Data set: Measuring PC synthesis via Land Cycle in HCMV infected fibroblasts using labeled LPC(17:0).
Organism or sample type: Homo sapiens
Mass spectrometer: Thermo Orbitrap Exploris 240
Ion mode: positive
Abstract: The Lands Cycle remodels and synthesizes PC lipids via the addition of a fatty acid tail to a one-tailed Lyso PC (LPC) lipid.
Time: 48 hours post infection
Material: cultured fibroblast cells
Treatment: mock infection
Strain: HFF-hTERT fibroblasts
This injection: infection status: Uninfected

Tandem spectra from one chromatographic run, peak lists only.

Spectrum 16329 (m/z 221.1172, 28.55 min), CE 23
| m/z | intensity |
| ----- | ----- |
| 60.031 | 8 |
| 63.992 | 7 |
| 88.978 | 11 |
| 90.977 | 29 |
| 91.962 | 7 |
| 160.911 | 8 |
| 221.117 | 100 |

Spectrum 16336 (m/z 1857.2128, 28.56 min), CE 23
| m/z | intensity |
| ----- | ----- |
| 165.219 | 91 |
| 182.391 | 86 |
| 208.387 | 100 |
| 239.309 | 90 |
| 273.398 | 87 |
| 375.807 | 84 |
| 723.351 | 85 |
| 938.426 | 83 |
| 988.771 | 87 |
| 1499.649 | 85 |

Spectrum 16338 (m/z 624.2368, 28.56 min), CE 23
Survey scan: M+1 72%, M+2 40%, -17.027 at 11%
| m/z | intensity |
| ----- | ----- |
| 83.033 | 100 |
| 239.095 | 91 |
| 262.137 | 79 |
| 280.922 | 85 |
| 424.782 | 74 |

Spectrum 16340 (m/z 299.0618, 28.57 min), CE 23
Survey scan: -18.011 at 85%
| m/z | intensity |
| ----- | ----- |
| 163.082 | 89 |
| 168.162 | 74 |
| 176.112 | 79 |
| 191.912 | 88 |
| 225.126 | 100 |
| 250.108 | 89 |

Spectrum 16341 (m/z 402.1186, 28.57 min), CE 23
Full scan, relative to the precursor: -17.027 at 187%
| m/z | intensity |
| ----- | ----- |
| 51.079 | 98 |
| 89.979 | 100 |
| 149.086 | 92 |
| 187.905 | 88 |
| 253.011 | 88 |

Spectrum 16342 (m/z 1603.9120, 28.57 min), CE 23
| m/z | intensity |
| ----- | ----- |
| 150.547 | 94 |
| 162.326 | 100 |
| 177.692 | 89 |
| 362.859 | 93 |
| 587.095 | 100 |

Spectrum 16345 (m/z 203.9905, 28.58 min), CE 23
| m/z | intensity |
| ----- | ----- |
| 146.105 | 13 |
| 147.970 | 14 |
| 203.990 | 100 |

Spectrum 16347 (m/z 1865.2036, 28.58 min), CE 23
| m/z | intensity |
| ----- | ----- |
| 188.363 | 83 |
| 679.996 | 100 |
| 1125.624 | 90 |
| 1157.793 | 98 |
| 1316.736 | 90 |
| 1412.482 | 80 |

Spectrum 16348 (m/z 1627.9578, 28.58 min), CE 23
| m/z | intensity |
| ----- | ----- |
| 253.166 | 94 |
| 338.176 | 93 |
| 760.443 | 100 |

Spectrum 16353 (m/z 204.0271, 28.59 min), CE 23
| m/z | intensity |
| ----- | ----- |
| 56.953 | 12 |
| 62.982 | 11 |
| 144.058 | 12 |
| 163.085 | 10 |
| 168.194 | 12 |
| 204.027 | 100 |

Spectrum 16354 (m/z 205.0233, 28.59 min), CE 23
| m/z | intensity |
| ----- | ----- |
| 85.069 | 10 |
| 88.978 | 16 |
| 101.060 | 9 |
| 113.908 | 11 |
| 115.144 | 11 |
| 205.023 | 100 |

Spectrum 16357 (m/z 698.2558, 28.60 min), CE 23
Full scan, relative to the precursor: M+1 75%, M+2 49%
| m/z | intensity |
| ----- | ----- |
| 207.772 | 40 |
| 221.084 | 67 |
| 227.998 | 36 |
| 239.095 | 55 |
| 295.104 | 100 |
| 369.123 | 61 |
| 439.480 | 39 |
